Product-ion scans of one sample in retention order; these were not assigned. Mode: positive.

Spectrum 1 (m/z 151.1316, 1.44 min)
strong (>30%): 134.095 135.104 136.108 151.129
medium (5-30%): 105.049 107.078 109.976 110.010 110.974 119.071 120.080 122.025 122.095 124.018 132.975 141.981 149.122
weak (<5%): 117.055

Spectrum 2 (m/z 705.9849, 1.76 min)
strong (>30%): 644.001
medium (5-30%): 86.905 317.177 386.074 423.055 435.969 440.924 470.390 513.023 524.473 526.955 527.974 532.925 537.972 540.007 573.964 582.006 602.019 631.504 645.015 646.004 647.022

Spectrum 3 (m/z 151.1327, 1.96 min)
strong (>30%): 134.095 135.104 151.131
medium (5-30%): 81.054 104.008 107.080 110.008 120.081 121.087 122.060 124.103 128.983 132.004 136.104 137.082 137.108 145.045

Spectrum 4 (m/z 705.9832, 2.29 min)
strong (>30%): 644.010
medium (5-30%): 152.942 228.980 277.030 367.890 396.914 435.416 458.910 501.191 540.051 558.808 573.968 575.075 575.872 602.019 612.770 614.121 622.030 645.004 645.701 649.190 659.995

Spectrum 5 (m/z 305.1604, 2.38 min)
strong (>30%): 305.156
medium (5-30%): 169.058 176.001 178.999 179.882 184.984 190.912 199.172 208.968 217.853 227.135 227.174 249.168 249.979 253.003 255.873 257.192 262.044 262.924 279.856 286.056 303.144

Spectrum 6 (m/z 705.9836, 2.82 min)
strong (>30%): 644.009 645.008
medium (5-30%): 246.990 290.004 303.938 304.987 394.930 424.128 424.858 455.990 458.846 461.912 516.762 536.537 563.872 576.843 582.016 622.028 646.003 646.911 685.072 705.981

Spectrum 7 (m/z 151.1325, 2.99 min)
strong (>30%): 120.082 134.097 135.104
medium (5-30%): 103.055 110.007 121.082 122.080 123.052 132.004 134.986 135.137 136.106 151.130
weak (<5%): 108.069

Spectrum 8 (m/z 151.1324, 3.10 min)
strong (>30%): 135.104
medium (5-30%): 104.009 106.069 119.073 120.082 121.084 126.043 131.874 132.004 132.973 134.096 136.107 137.110 137.183 151.131
weak (<5%): 116.931 118.137 138.070 143.930

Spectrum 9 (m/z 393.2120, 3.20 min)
strong (>30%): 393.209
medium (5-30%): 91.052 140.143 158.999 167.038 188.935 198.976 210.918 236.929 249.098 256.975 287.056 297.986 312.097 312.994 327.232 341.008 348.117 349.960 350.030 355.961 377.956

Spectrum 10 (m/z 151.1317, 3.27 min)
strong (>30%): 135.103
medium (5-30%): 120.039 120.080 121.020 134.096 136.106 151.132
weak (<5%): 108.079 122.974 132.003 136.008 137.109

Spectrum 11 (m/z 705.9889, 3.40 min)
strong (>30%): 644.007
medium (5-30%): 342.052 349.007 364.972 376.309 407.209 418.263 446.478 481.059 494.446 561.044 565.153 601.477 602.029 617.964 622.029 624.039 644.082 645.015 646.025 646.086 658.993

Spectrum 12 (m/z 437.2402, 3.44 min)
strong (>30%): 437.235
medium (5-30%): 158.044 160.970 177.952 187.025 196.993 212.006 263.073 274.944 295.192 302.988 304.979 310.222 313.205 314.979 360.337 373.442 374.050 375.005 397.930 415.208 435.487

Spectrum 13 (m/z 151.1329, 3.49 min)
strong (>30%): 135.105
medium (5-30%): 76.945 91.058 92.060 106.071 107.074 110.974 115.053 120.080 121.088 122.095 132.005 133.088 134.096 136.108 137.120 141.008 151.133
weak (<5%): 124.071

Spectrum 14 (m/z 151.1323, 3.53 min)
strong (>30%): 134.096 135.104
medium (5-30%): 92.900 93.057 106.063 110.974 120.084 121.087 122.027 122.095 132.002 136.109 141.955 149.117 151.129

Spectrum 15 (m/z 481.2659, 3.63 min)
strong (>30%): 481.259
medium (5-30%): 131.009 193.993 214.978 254.947 257.023 263.922 272.951 276.891 283.024 284.936 325.137 327.052 347.952 358.971 363.946 372.973 386.938 430.827 441.308 442.379
weak (<5%): 383.879

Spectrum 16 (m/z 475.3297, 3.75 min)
strong (>30%): 475.325
medium (5-30%): 131.002 132.004 150.129 199.026 213.021 221.037 255.036 260.969 265.062 266.080 275.944 323.227 324.943 345.188 367.990 387.020 387.945 403.131 433.185 439.024 442.122

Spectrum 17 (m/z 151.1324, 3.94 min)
strong (>30%): 134.096 135.104
medium (5-30%): 96.074 107.068 116.935 119.069 120.080 128.022 128.990 130.063 136.104
weak (<5%): 104.048 106.004 118.964 126.046 131.004 132.000

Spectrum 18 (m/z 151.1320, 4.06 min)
strong (>30%): 134.096 135.103
medium (5-30%): 120.079 121.083 124.020 132.003 136.109 151.130
weak (<5%): 107.070 112.956 117.068 122.095 128.987 148.112

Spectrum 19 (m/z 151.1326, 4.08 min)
strong (>30%): 135.105 136.106 151.131
medium (5-30%): 106.066 110.008 110.978 116.928 120.080 122.054 132.004 134.097 134.936 149.020
weak (<5%): 133.005 137.080 139.056 148.115

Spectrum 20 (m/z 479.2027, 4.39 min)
strong (>30%): 428.234 479.199
medium (5-30%): 204.923 267.963 269.016 291.219 303.969 317.106 318.983 348.164 356.983 369.411 409.107 412.483 419.135 428.719 433.993 436.172 437.924 439.905 439.971 476.200

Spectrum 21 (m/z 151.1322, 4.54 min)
strong (>30%): 134.096 135.103 151.134
medium (5-30%): 107.074 115.053 118.029 118.076 120.084 122.056 130.022 132.004 132.034 133.003 133.953 134.943 136.107 146.094 149.063
weak (<5%): 128.022 144.858 149.122

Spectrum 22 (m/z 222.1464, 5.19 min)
strong (>30%): 136.019 177.050 178.049
medium (5-30%): 101.949 120.876 128.949 128.983 131.005 137.960 149.105 150.035 151.031 169.198 175.030 176.030 176.995 179.053 180.991 182.967 191.058 195.070 198.036

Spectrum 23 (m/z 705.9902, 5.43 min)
strong (>30%): 644.006
medium (5-30%): 135.003 203.956 220.930 339.235 416.020 435.976 477.052 493.880 500.443 510.960 513.082 554.933 563.522 582.473 641.818 642.519 643.928 645.005 646.020 660.425 705.984

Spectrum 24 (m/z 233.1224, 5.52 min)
strong (>30%): 151.032
medium (5-30%): 100.933 119.086 128.947 131.007 131.087 152.030 153.038 155.078 158.959 160.024 160.987 161.141 164.098 174.986 176.936 179.005 193.966 196.131 206.988 207.051 210.028

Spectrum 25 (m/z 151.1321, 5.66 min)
strong (>30%): 134.096 135.103 151.131
medium (5-30%): 92.906 107.076 116.931 132.007 134.940 136.108 148.120 149.058
weak (<5%): 108.971 120.079 122.096

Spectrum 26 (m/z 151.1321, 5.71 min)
strong (>30%): 134.096 135.103
medium (5-30%): 91.058 106.076 107.074 110.010 110.972 120.079 121.084 132.003 136.106 138.047 151.130
weak (<5%): 104.048 106.069 134.945 149.061

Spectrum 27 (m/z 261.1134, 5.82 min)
strong (>30%): 121.086 132.091 134.054 145.007 162.935 162.960 166.992 174.996 178.922 179.957 186.092 193.005 196.918 197.001 199.001 219.118 221.120 229.047 232.955 237.089 252.924 259.143

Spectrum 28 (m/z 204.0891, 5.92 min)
strong (>30%): 202.218
medium (5-30%): 101.947 101.967 115.921 146.926 160.950 160.988 165.051 166.981 170.103 174.949 175.972 185.003 185.211 201.121

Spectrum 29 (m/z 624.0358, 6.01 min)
strong (>30%): 622.029
medium (5-30%): 393.969 455.986 475.993 477.990 540.005 558.016

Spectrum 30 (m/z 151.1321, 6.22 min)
strong (>30%): 134.097 135.104
medium (5-30%): 118.065 120.081 122.095 136.107 151.131
weak (<5%): 111.052 112.006 121.090 138.017

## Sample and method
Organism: Fusobacterium nucleatum
MS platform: maXis
Preparation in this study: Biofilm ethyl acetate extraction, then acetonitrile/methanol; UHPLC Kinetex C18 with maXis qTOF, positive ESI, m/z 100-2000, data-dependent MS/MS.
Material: biofilm extract
Project: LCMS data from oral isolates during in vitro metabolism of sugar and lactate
